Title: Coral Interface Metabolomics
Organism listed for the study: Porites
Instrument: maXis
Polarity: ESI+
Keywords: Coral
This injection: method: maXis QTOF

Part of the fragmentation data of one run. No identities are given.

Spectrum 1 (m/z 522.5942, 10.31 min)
(522.5908 999) (140.8946 157) (520.5793 137) (337.1238 123) (163.1078 117) (338.0918 109) (134.0077 105) (151.1363 104) (198.8698 104) (173.1469 102) (280.9903 99) (147.0063 97) (298.3527 97) (414.4867 97) (90.9594 96) (87.9620 94) (256.2641 94) (281.1302 94) (520.4221 94) (211.0812 93) (271.3148 91) (281.1902 86) (216.9235 85) (224.0907 85) (277.1116 85) (242.2490 82) (250.8733 80) (337.0913 78)

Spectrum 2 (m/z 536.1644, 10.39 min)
(299.0572 999) (300.0566 584) (149.0371 555) (167.0451 474) (281.0490 349) (345.9686 271) (225.0370 260) (301.0641 255) (282.2773 234) (239.0920 230) (344.9790 223) (415.0360 214) (359.0269 201) (282.0515 188) (223.0672 169) (206.8940 146) (168.0465 143) (240.0848 139) (534.5931 129) (196.8562 127) (221.0811 124) (162.9859 118) (346.9699 118) (285.0083 113) (417.0294 112) (240.1063 102) (310.3048 99) (345.0241 97)

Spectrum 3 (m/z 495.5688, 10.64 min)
(495.5642 999) (103.9958 634) (229.0400 393) (211.0611 382) (228.2314 354) (115.9610 343) (148.0049 331) (196.8649 331) (254.8184 331) (421.2283 331) (193.0732 320) (283.2610 309) (381.1115 309) (107.9559 303) (212.0934 303) (162.0054 292) (310.1090 286) (227.1904 269) (312.2868 269) (146.0619 264) (197.0770 264) (166.0920 258) (125.0714 253) (253.0950 247) (309.1052 247) (313.0495 247) (431.2296 247) (275.1562 241)

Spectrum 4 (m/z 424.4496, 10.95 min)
(424.4482 999) (200.1936 327) (201.1921 197) (228.2317 184) (385.1805 127) (223.1275 117) (96.0400 112) (103.9957 112) (124.0794 112) (133.0772 111) (370.8001 107) (171.1254 104) (97.0833 99) (125.0535 98) (281.8238 93) (119.9706 91) (303.1331 86) (181.0754 85) (150.9969 83) (229.2293 83) (285.3052 83) (172.1589 81) (257.2609 81) (87.0692 80) (228.1411 78) (86.0629 73) (139.0367 73) (209.0757 73)

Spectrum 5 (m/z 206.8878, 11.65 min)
(150.0574 999) (148.0823 202) (189.0999 199) (163.0879 161) (106.0558 145) (125.0582 145) (147.0826 137) (94.0535 124) (80.9296 122) (165.1054 121) (151.0999 119) (161.0758 117) (108.0516 114) (76.8749 112) (109.0911 112) (124.0765 112) (107.0477 106) (187.0959 103) (205.0999 103) (122.0946 98) (153.0711 96) (164.0846 96) (136.0896 94) (123.0661 90) (82.9307 89) (166.1384 89) (109.0620 85) (132.0430 85)

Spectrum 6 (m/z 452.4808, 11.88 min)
(452.4794 999) (146.9980 254) (257.2669 179) (192.0614 141) (198.1774 135) (255.0542 130) (88.0607 128) (158.0091 126) (258.9340 122) (214.0282 120) (282.2673 120) (327.1389 117) (250.0767 115) (284.2925 115) (201.1949 113) (228.2208 111) (256.2564 109) (161.0044 107) (200.1874 107) (119.9725 105) (259.1324 105) (393.1875 105) (210.1229 102) (270.9573 100) (314.1540 100) (412.3799 100) (277.1672 94) (212.0696 92)

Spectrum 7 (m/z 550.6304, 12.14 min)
(550.6293 999) (233.0149 227) (254.7173 146) (82.9344 126) (194.1163 120) (300.3576 120) (218.0880 116) (292.2921 116) (176.0578 115) (133.0776 113) (263.9560 111) (386.0559 111) (235.0970 109) (338.9191 109) (85.0847 107) (218.9173 107) (431.2757 106) (257.0291 104) (271.1190 104) (103.9968 102) (415.2813 102) (219.9289 100) (497.9694 100) (359.0409 98) (304.1003 96) (268.0606 95) (195.0897 93) (121.0950 91)

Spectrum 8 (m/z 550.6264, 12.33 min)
(550.6279 999) (190.0166 155) (147.0048 138) (256.8154 119) (357.0756 98) (82.9267 96) (298.3368 92) (337.0962 92) (142.8953 88) (232.0698 88) (380.9816 86) (312.0224 84) (429.2697 82) (213.0841 81) (216.9288 81) (240.1674 81) (296.9996 81) (366.1326 81) (216.9083 77) (310.3181 77) (280.9163 75) (319.2233 75) (94.0261 74) (198.8777 73) (314.2843 71) (380.3416 71) (407.2249 71) (133.0743 70)

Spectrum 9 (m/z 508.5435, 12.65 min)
(508.5430 999) (256.2563 266) (152.1325 129) (140.8968 123) (208.1167 120) (284.2877 118) (80.9329 114) (216.0196 114) (165.8639 113) (256.8167 111) (281.1234 107) (248.1609 105) (371.1599 105) (285.2958 104) (345.1459 104) (284.3322 102) (87.9620 95) (256.9646 95) (132.9786 91) (255.0529 91) (144.0457 89) (253.2655 89) (297.1098 89) (198.8584 82) (237.1552 82) (208.8889 80) (250.2564 80) (177.0611 79)

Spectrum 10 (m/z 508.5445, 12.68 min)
(508.5453 999) (82.9310 101) (256.2592 95) (353.0979 94) (107.0775 89) (176.1337 85) (196.8422 83) (80.9364 82) (125.0578 80) (192.0301 79) (284.2876 79) (468.2385 78) (470.3098 77) (124.0797 75) (216.9261 74) (373.7685 73) (506.9461 72) (107.9578 70) (281.3032 70) (222.9966 69) (465.0993 69) (102.0784 68) (247.0869 68) (182.8908 67) (453.2196 67) (249.0033 66) (295.1802 64) (397.2029 63)

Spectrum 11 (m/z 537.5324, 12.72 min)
(282.2760 999) (299.3031 249) (206.8862 186) (307.1413 157) (139.0665 145) (283.2565 139) (148.9282 135) (232.1272 133) (391.0380 131) (481.2493 131) (146.9975 129) (173.0077 129) (226.9559 127) (206.9191 125) (216.9142 125) (158.9575 123) (281.2949 123) (160.0170 121) (345.1746 121) (189.0085 118) (254.2370 118) (272.9930 118) (296.1641 118) (163.0007 114) (205.0731 114) (220.9496 112) (310.3144 112) (535.1663 112)

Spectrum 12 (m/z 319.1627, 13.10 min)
(319.1608 999) (213.1053 526) (278.1320 189) (236.1039 169) (238.1053 143) (237.1094 133) (212.1075 114) (91.0445 78) (123.0338 74) (194.1734 69) (306.1195 69) (202.0949 68) (235.0885 68) (107.0464 67) (169.0198 67) (232.1211 67) (166.0965 66) (265.1217 66) (304.1021 66) (88.1035 63) (53.0017 61) (184.8853 61) (230.0119 59) (214.1131 57) (222.1125 56) (144.8099 55) (257.1584 55) (285.1030 55)

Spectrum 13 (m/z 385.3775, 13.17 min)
(324.3229 999) (325.3246 306) (245.1565 115) (109.0824 108) (326.3354 107) (190.1285 102) (116.0614 97) (289.1017 97) (79.0391 91) (372.1676 89) (138.0816 86) (133.1597 83) (323.2104 83) (330.0508 83) (383.1677 82) (147.0773 80) (326.1404 75) (252.1467 71) (383.4226 71) (213.0898 67) (276.1161 67) (325.8389 67) (169.0279 66) (204.8316 66) (205.0564 66) (271.1409 66) (350.1457 64) (111.1037 61)

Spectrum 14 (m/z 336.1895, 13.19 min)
(296.1468 999) (336.1897 547) (148.0777 463) (319.1607 320) (230.1299 290) (295.1564 268) (297.1494 257) (172.0781 241) (254.1342 225) (100.9807 192) (124.0786 192) (105.0220 187) (214.1187 187) (213.1062 184) (190.1093 179) (157.0562 173) (200.1106 173) (240.1339 173) (174.1107 165) (230.0847 165) (46.9799 162) (169.0641 160) (260.1963 157) (149.0755 152) (212.1105 152) (189.0856 149) (238.0963 149) (131.0549 141)

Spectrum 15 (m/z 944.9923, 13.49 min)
(944.9890 999) (125.0233 345) (802.4193 325) (311.9241 283) (727.7621 268) (765.6413 268) (119.9529 258) (710.7612 258) (272.9669 237) (678.6355 237) (788.6995 237) (852.9687 232) (425.0913 227) (707.7754 227) (840.6072 227) (694.7313 221) (381.2299 216) (781.6366 216) (816.7231 216) (840.5035 216) (869.4777 216) (708.6271 211) (837.4922 211) (390.8181 206) (858.7375 206) (645.9385 196) (724.5588 191) (788.2641 191)

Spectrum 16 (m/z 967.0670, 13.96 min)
(921.9995 999) (923.0030 231) (620.7212 123) (923.9951 119) (365.1023 110) (858.6322 104) (723.6169 102) (784.8406 102) (864.7299 102) (918.3803 98) (226.0375 96) (829.9669 96) (690.9478 94) (501.0010 92) (923.3267 92) (337.1022 90) (247.1209 88) (604.4609 86) (752.9059 74) (922.1695 72) (815.9615 70) (576.5902 68) (808.0006 68) (837.1005 68) (899.7529 66) (542.6884 65) (653.8638 65) (670.6014 65)
